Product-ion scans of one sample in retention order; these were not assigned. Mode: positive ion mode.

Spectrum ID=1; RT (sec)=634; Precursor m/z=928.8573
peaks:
339.2882, 42
577.5174, 117
578.5235, 236
579.5233, 224
601.5208, 211
602.5228, 57
603.5317, 372
604.5376, 331
605.5405, 342
606.5532, 49
607.5613, 57
626.5224, 67
627.5313, 203
628.5363, 408
629.5457, 1000
630.5508, 81
631.5626, 258
653.5529, 38
654.5523, 182
655.5535, 271
893.7849, 87
911.7978, 743
END

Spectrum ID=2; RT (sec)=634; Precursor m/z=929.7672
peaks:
184.0723, 51
578.5244, 96
579.5253, 202
580.5265, 94
601.5204, 135
602.5191, 248
603.5324, 233
604.5339, 417
605.5371, 230
606.5417, 169
607.5585, 50
627.5345, 82
628.5327, 190
629.5459, 686
630.5524, 1000
631.5634, 156
632.5645, 283
654.5464, 49
655.5492, 140
656.5587, 116
894.7787, 44
912.7969, 706
END

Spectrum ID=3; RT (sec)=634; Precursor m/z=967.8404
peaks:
59.0634, 71
667.5705, 58
882.7271, 34
882.7647, 569
885.7580, 50
907.6528, 68
907.7293, 34
907.7772, 247
909.7745, 26
967.8322, 1000
END

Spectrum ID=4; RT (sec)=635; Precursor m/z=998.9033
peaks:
88.1118, 145
102.1241, 108
114.0930, 63
116.1458, 55
140.0702, 64
552.5019, 36
577.5347, 41
603.5316, 416
603.5721, 46
850.8005, 114
855.7328, 79
855.7629, 129
856.7387, 124
856.7550, 45
881.7509, 50
882.7343, 50
882.7590, 121
882.7874, 156
921.6749, 31
981.6819, 48
981.7184, 180
998.8944, 1000
END

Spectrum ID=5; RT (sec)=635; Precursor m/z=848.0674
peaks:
184.0726, 269
547.4644, 215
547.5000, 144
548.4802, 558
549.4835, 373
549.5096, 192
550.4767, 271
550.4936, 394
551.5070, 240
573.4853, 245
573.5038, 171
574.4886, 434
575.4691, 123
575.4957, 554
575.5173, 452
576.5067, 1000
577.5132, 462
601.5339, 100
602.5182, 260
603.5433, 101
662.6144, 670
760.5803, 99
END

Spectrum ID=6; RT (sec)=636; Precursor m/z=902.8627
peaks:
265.2523, 69
339.2900, 63
575.5039, 52
577.5189, 37
601.5189, 125
603.5326, 1000
604.5668, 64
604.9525, 70
605.1490, 62
605.3311, 66
605.5383, 112
629.5507, 58
631.5657, 35
885.7899, 253
899.9374, 44
END

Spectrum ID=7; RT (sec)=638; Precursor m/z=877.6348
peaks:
265.2520, 48
575.5013, 227
576.5047, 334
577.5155, 966
578.5189, 1000
579.5317, 155
580.5345, 236
603.5317, 747
604.5354, 883
605.5497, 55
606.5501, 100
860.7771, 129
875.0041, 38
END

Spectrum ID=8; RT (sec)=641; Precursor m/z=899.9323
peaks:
184.0721, 79
577.5110, 40
578.5183, 63
599.5020, 340
600.5049, 677
601.5160, 489
602.5178, 1000
603.5316, 87
604.5388, 94
626.5238, 41
864.7516, 38
882.7594, 459
END

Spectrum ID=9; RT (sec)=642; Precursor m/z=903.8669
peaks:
263.2361, 51
265.2514, 52
339.2888, 44
575.5015, 38
576.5051, 68
577.5175, 38
578.5206, 69
601.5150, 479
602.5189, 627
603.5298, 766
604.5336, 1000
605.5475, 432
606.5487, 557
629.5483, 58
630.5515, 139
868.7815, 62
886.7901, 432
900.9347, 70
END

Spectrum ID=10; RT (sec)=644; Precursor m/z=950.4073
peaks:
88.1141, 18
603.5469, 27
612.8929, 22
613.8893, 199
644.9424, 49
645.9476, 417
646.9355, 17
646.9518, 27
651.5311, 13
653.5380, 15
933.7937, 104
950.4067, 1000
END

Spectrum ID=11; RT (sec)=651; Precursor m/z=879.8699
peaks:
577.5170, 699
578.5204, 1000
579.5323, 597
580.5350, 838
605.5482, 636
606.5515, 983
862.7924, 56
877.0134, 37
END

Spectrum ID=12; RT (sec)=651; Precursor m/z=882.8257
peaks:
577.5173, 14
578.5222, 47
579.5254, 109
580.5301, 169
581.5344, 147
582.5413, 112
583.5456, 51
600.4969, 6
605.5356, 5
605.5547, 7
606.5522, 36
607.5574, 84
608.5604, 135
609.5573, 82
865.7952, 8
880.0234, 7
882.8257, 1000
END

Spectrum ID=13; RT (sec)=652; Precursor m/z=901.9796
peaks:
184.0726, 86
600.5072, 36
601.5175, 481
602.5211, 1000
603.5331, 291
604.5379, 490
884.7761, 194
END

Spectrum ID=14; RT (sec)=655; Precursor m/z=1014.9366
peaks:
88.1142, 26
102.1284, 146
166.0906, 14
579.5220, 33
579.5483, 13
601.5184, 26
603.5400, 13
619.5778, 17
871.7474, 30
871.7877, 92
872.7614, 98
932.7341, 16
956.8010, 48
973.6896, 13
979.9943, 7
1014.9306, 1000
END

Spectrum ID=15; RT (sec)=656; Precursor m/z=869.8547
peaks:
579.5328, 122
580.5378, 547
581.5410, 1000
582.5436, 797
END

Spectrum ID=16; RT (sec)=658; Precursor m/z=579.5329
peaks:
301.1414, 1000
579.5335, 709
END

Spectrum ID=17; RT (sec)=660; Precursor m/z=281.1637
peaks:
121.0287, 37
122.0322, 38
149.0229, 498
150.0262, 800
151.0278, 1000
205.0852, 39
206.0881, 91
207.0904, 178
281.1653, 219
END

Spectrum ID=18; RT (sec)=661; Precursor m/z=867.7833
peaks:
579.5326, 523
580.5367, 1000
END

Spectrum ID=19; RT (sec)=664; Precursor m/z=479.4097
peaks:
88.1128, 1000
89.1165, 218
END

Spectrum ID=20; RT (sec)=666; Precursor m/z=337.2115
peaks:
59.0629, 1000
279.0900, 55
337.2110, 569
END

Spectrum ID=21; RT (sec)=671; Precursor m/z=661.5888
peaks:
161.1302, 8
277.2231, 10
293.2411, 7
301.1385, 110
383.1388, 33
383.3216, 6
661.5974, 1000
END

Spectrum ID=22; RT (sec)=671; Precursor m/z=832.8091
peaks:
533.5324, 83
535.5405, 574
559.5429, 334
561.5568, 70
745.4713, 21
774.5333, 24
815.8043, 28
832.8087, 1000
END

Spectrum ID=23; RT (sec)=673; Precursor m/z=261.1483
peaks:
86.0578, 112
98.9770, 1000
99.9783, 60
141.0045, 71
158.9908, 303
160.0367, 380
201.0632, 341
242.9828, 187
END

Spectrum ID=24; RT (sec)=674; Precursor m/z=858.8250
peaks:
184.0720, 225
265.2568, 15
535.5419, 31
559.5432, 229
561.4772, 26
561.5626, 316
563.6029, 15
573.4904, 12
576.5296, 12
585.5513, 14
587.5038, 22
587.5659, 28
673.6357, 43
717.6495, 15
798.6154, 14
823.8116, 18
841.8077, 65
841.8677, 15
858.8194, 1000
END

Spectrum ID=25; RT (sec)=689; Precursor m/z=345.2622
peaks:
88.1112, 82
104.9924, 169
133.0978, 50
155.0277, 220
180.9761, 83
181.0166, 122
226.9897, 65
229.1142, 56
252.0448, 58
262.9823, 488
277.2285, 51
284.9687, 52
285.1659, 1000
295.2392, 84
309.2487, 277
327.0831, 44
327.2556, 163
328.0205, 44
328.0813, 470
328.2108, 56
328.2327, 44
345.2622, 148
END

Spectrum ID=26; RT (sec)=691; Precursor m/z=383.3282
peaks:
301.1397, 1000
383.3295, 578
END

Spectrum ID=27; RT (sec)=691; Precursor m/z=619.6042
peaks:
71.0916, 16
88.1190, 32
619.5996, 1000
END

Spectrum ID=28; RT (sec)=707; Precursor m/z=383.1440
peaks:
301.1405, 1000
383.1428, 102
END

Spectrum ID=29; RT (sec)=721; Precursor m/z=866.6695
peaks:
207.9973, 7
579.5341, 177
661.6158, 8
681.5784, 17
683.5922, 38
784.5790, 8
806.5988, 8
807.5851, 66
866.6591, 1000
END

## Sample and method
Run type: pooled QC
Study: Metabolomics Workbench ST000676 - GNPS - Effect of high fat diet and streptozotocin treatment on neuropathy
